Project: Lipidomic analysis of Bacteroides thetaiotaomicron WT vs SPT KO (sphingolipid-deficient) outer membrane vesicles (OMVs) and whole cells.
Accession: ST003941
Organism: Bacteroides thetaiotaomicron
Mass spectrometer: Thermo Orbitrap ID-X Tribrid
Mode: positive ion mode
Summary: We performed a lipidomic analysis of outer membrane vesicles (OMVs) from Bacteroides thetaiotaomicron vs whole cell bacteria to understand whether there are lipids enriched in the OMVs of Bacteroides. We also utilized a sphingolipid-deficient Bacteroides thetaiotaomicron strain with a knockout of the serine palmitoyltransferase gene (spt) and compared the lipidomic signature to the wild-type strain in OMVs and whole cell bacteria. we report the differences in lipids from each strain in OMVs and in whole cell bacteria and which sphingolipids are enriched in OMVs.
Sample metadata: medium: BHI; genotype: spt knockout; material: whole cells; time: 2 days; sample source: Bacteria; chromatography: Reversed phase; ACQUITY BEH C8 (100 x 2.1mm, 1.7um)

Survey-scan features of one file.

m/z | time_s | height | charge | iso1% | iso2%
348.990 | 220 | 1.6e5 | - | - | -
353.230 | 220 | 1.5e5 | 1 | 22 | -
666.333 | 220 | 1.0e5 | 1 | 33 | -
254.994 | 220 | 7.7e4 | - | - | -
415.269 | 220 | 6.1e4 | - | - | -
237.233 | 220 | 5.7e4 | - | - | -
245.201 | 220 | 4.9e4 | - | - | -
352.984 | 220 | 4.8e4 | - | - | -
350.987 | 220 | 1.6e5 | - | - | -
312.113 | 220 | 9.0e4 | - | - | -
381.311 | 220 | 6.1e4 | - | - | -
365.205 | 220 | 6.1e4 | - | - | -
263.056 | 220 | 2.5e5 | - | - | -
223.064 | 220 | 2.1e5 | - | - | -
325.212 | 220 | 1.1e5 | - | - | -
240.196 | 220 | 8.3e4 | - | - | -
263.082 | 220 | 7.3e4 | - | - | -
257.033 | 220 | 5.7e4 | - | - | -
243.017 | 220 | 4.9e4 | - | - | -
279.217 | 221 | 1.8e5 | 1 | 13 | -
620.292 | 221 | 9.6e4 | 1 | 29 | -
358.332 | 221 | 9.6e4 | - | - | -
418.353 | 221 | 5.5e4 | 1 | 28 | -
483.353 | 221 | 5.4e4 | - | - | -
326.305 | 221 | 5.2e4 | - | - | -
436.363 | 221 | 4.9e4 | - | - | -
344.316 | 221 | 2.5e5 | 1 | 26 | -
333.167 | 221 | 2.5e5 | 1 | 19 | -
332.183 | 221 | 7.3e4 | - | - | -
295.274 | 221 | 6.3e4 | - | - | -
296.220 | 222 | 1.9e5 | 1 | 17 | -
337.105 | 222 | 1.5e5 | - | - | -
309.204 | 222 | 1.3e5 | - | - | -
901.368 | 222 | 1.2e5 | 1 | 47 | -
242.211 | 222 | 9.3e4 | - | - | -
264.194 | 222 | 5.6e4 | - | - | -
557.257 | 222 | 2.0e5 | 1 | 27 | -
346.332 | 222 | 9.4e4 | 1 | 26 | -
552.302 | 222 | 7.0e4 | - | - | -
824.391 | 222 | 2.6e5 | 1 | 45 | -
269.173 | 222 | 1.1e5 | - | - | -
467.204 | 222 | 1.0e5 | - | - | -
502.193 | 222 | 7.8e4 | 1 | 28 | -
371.241 | 223 | 1.0e5 | - | - | -
337.180 | 223 | 9.4e4 | 1 | 25 | -
262.123 | 223 | 8.6e4 | - | - | -
377.173 | 223 | 7.8e4 | - | - | -
225.091 | 223 | 5.7e4 | - | - | -
450.270 | 223 | 1.2e5 | 1 | 26 | -
752.370 | 223 | 1.2e5 | 1 | 43 | -
594.312 | 223 | 7.0e4 | - | - | -
401.125 | 224 | 1.6e5 | 1 | 21 | -
484.348 | 224 | 1.5e5 | 1 | 24 | -
339.155 | 224 | 1.4e5 | - | - | -
415.141 | 224 | 1.0e5 | 1 | 21 | -
254.211 | 224 | 9.0e4 | 1 | 19 | -
469.112 | 224 | 8.7e4 | - | - | -
236.201 | 224 | 8.5e4 | - | - | -
483.128 | 224 | 8.3e4 | - | - | -
455.226 | 224 | 7.9e4 | 1 | 28 | -
235.169 | 224 | 7.7e4 | - | - | -
545.099 | 224 | 6.9e4 | - | - | -
238.144 | 224 | 6.8e4 | - | - | -
477.111 | 224 | 6.2e4 | - | - | -
258.206 | 224 | 6.0e4 | - | - | -
463.095 | 224 | 5.2e4 | - | - | -
299.162 | 224 | 2.1e5 | 1 | 27 | -
572.401 | 224 | 1.2e5 | 1 | 30 | -
242.284 | 224 | 1.2e5 | - | - | -
365.164 | 224 | 1.0e5 | - | - | -
680.349 | 224 | 9.6e4 | 1 | 35 | -
280.188 | 224 | 6.7e4 | - | - | -
305.121 | 224 | 6.4e4 | - | - | -
392.175 | 224 | 6.3e4 | - | - | -
537.100 | 224 | 5.1e4 | - | - | -
333.146 | 224 | 5.1e4 | - | - | -
393.159 | 224 | 4.9e4 | - | - | -
370.332 | 224 | 1.7e5 | 1 | 23 | -
443.264 | 224 | 9.0e4 | 1 | 27 | -
429.281 | 224 | 8.5e4 | - | - | -
706.328 | 224 | 8.0e4 | 1 | 37 | -
415.212 | 224 | 5.3e4 | - | - | -
449.149 | 225 | 2.6e5 | 1 | 19 | -
273.206 | 225 | 1.2e5 | - | - | -
286.274 | 225 | 1.0e5 | 1 | 25 | -
228.269 | 225 | 8.2e4 | - | - | -
987.405 | 225 | 8.2e4 | 1 | 52 | -
415.246 | 225 | 7.9e4 | - | - | -
259.190 | 225 | 7.6e4 | - | - | -
263.201 | 225 | 7.5e4 | - | - | -
267.157 | 225 | 6.7e4 | - | - | -
227.162 | 225 | 6.7e4 | - | - | -
608.328 | 225 | 6.5e4 | - | - | -
241.180 | 225 | 5.3e4 | - | - | -
257.099 | 225 | 5.2e4 | - | - | -
318.300 | 225 | 2.7e5 | 1 | 19 | -
910.428 | 225 | 2.0e5 | 1 | 49 | -
466.176 | 225 | 9.6e4 | - | - | -
459.239 | 225 | 7.4e4 | - | - | -
241.107 | 225 | 7.1e4 | - | - | -
256.263 | 225 | 5.3e4 | - | - | -
265.180 | 225 | 5.2e4 | - | - | -
406.353 | 226 | 2.2e5 | 1 | 25 | -
585.252 | 226 | 1.3e5 | 1 | 34 | -
313.178 | 226 | 6.7e4 | - | - | -
362.233 | 226 | 1.4e5 | 1 | 24 | -
580.297 | 226 | 1.1e5 | 1 | 25 | -
256.300 | 226 | 9.9e4 | - | - | -
478.301 | 226 | 9.6e4 | 1 | 32 | -
384.215 | 226 | 9.3e4 | - | - | -
287.123 | 226 | 8.7e4 | - | - | -
357.204 | 226 | 6.2e4 | - | - | -
243.196 | 226 | 5.3e4 | - | - | -
225.149 | 226 | 2.5e5 | 1 | 13 | -
243.159 | 226 | 1.8e5 | 1 | 14 | -
265.141 | 226 | 1.5e5 | - | - | -
838.407 | 226 | 9.7e4 | 1 | 34 | -
253.180 | 226 | 9.6e4 | - | - | -
349.094 | 226 | 9.5e4 | - | - | -
309.169 | 226 | 8.3e4 | - | - | -
371.076 | 226 | 7.9e4 | - | - | -
335.221 | 226 | 7.3e4 | - | - | -
396.296 | 226 | 7.2e4 | - | - | -
363.109 | 226 | 6.9e4 | - | - | -
435.215 | 226 | 5.7e4 | - | - | -
313.132 | 226 | 5.7e4 | - | - | -
412.327 | 226 | 5.5e4 | - | - | -
475.034 | 226 | 5.5e4 | - | - | -
564.375 | 226 | 5.3e4 | - | - | -
341.195 | 226 | 4.9e4 | - | - | -
295.227 | 227 | 3.0e5 | 1 | 21 | -
381.225 | 227 | 2.8e5 | 1 | 17 | -
582.458 | 227 | 2.8e5 | 1 | 27 | -
332.280 | 227 | 2.3e5 | 1 | 17 | -
313.237 | 227 | 1.1e5 | 1 | 21 | -
368.301 | 227 | 7.2e4 | - | - | -
354.262 | 227 | 5.9e4 | - | - | -
421.202 | 227 | 5.7e4 | - | - | -
608.401 | 227 | 5.6e4 | - | - | -
355.246 | 227 | 5.6e4 | - | - | -
433.046 | 227 | 5.3e4 | - | - | -
432.369 | 227 | 2.8e5 | 1 | 29 | -
543.260 | 227 | 2.5e5 | 2 | 37 | -
254.211 | 227 | 2.4e5 | - | - | -
1068.486 | 227 | 2.3e5 | 1 | 51 | -
626.484 | 227 | 1.7e5 | 1 | 46 | -
670.510 | 227 | 1.1e5 | 1 | 40 | -
294.204 | 227 | 9.1e4 | - | - | -
766.386 | 227 | 7.2e4 | - | - | -
534.747 | 227 | 6.7e4 | - | - | -
714.537 | 227 | 5.9e4 | - | - | -
296.220 | 228 | 1.6e5 | - | - | -
483.220 | 228 | 1.3e5 | - | - | -
289.288 | 228 | 9.9e4 | - | - | -
272.222 | 228 | 6.4e4 | - | - | -
792.365 | 228 | 6.4e4 | - | - | -
324.274 | 228 | 5.9e4 | - | - | -
377.172 | 228 | 5.8e4 | - | - | -
316.285 | 228 | 2.7e5 | 1 | 27 | -
276.196 | 228 | 2.1e5 | 1 | 22 | -
518.333 | 228 | 1.3e5 | - | - | -
435.236 | 228 | 1.0e5 | - | - | -
694.365 | 228 | 1.0e5 | - | - | -
996.465 | 228 | 9.6e4 | - | - | -
271.274 | 228 | 6.2e4 | - | - | -
521.164 | 228 | 5.9e4 | - | - | -
684.489 | 228 | 5.9e4 | - | - | -
332.316 | 228 | 2.8e5 | 1 | 31 | -
422.348 | 228 | 2.8e5 | - | - | -
362.327 | 228 | 1.9e5 | - | - | -
640.463 | 228 | 1.8e5 | 1 | 48 | -
385.050 | 228 | 1.2e5 | - | - | -
357.225 | 228 | 1.2e5 | - | - | -
387.047 | 228 | 1.1e5 | - | - | -
234.950 | 228 | 9.2e4 | - | - | -
246.944 | 228 | 6.5e4 | - | - | -
550.870 | 228 | 5.8e4 | - | - | -
454.851 | 228 | 5.5e4 | - | - | -
316.953 | 228 | 5.4e4 | - | - | -
350.254 | 228 | 5.3e4 | - | - | -
378.321 | 228 | 5.3e4 | - | - | -
333.204 | 228 | 4.9e4 | - | - | -
474.306 | 228 | 4.9e4 | - | - | -
610.416 | 228 | 4.8e4 | - | - | -
256.227 | 229 | 2.7e5 | 1 | 18 | -
289.289 | 229 | 2.3e5 | - | - | -
388.342 | 229 | 2.1e5 | 1 | 29 | -
278.209 | 229 | 2.0e5 | - | - | -
562.359 | 229 | 1.8e5 | 1 | 21 | -
606.385 | 229 | 1.8e5 | 1 | 33 | -
650.411 | 229 | 1.6e5 | - | - | -
352.925 | 229 | 1.3e5 | - | - | -
700.427 | 229 | 1.3e5 | - | - | -
924.444 | 229 | 1.1e5 | - | - | -
237.185 | 229 | 9.9e4 | - | - | -
270.279 | 229 | 9.6e4 | - | - | -
306.204 | 229 | 9.0e4 | - | - | -
290.268 | 229 | 8.5e4 | - | - | -
612.374 | 229 | 6.9e4 | - | - | -
419.316 | 229 | 6.6e4 | - | - | -
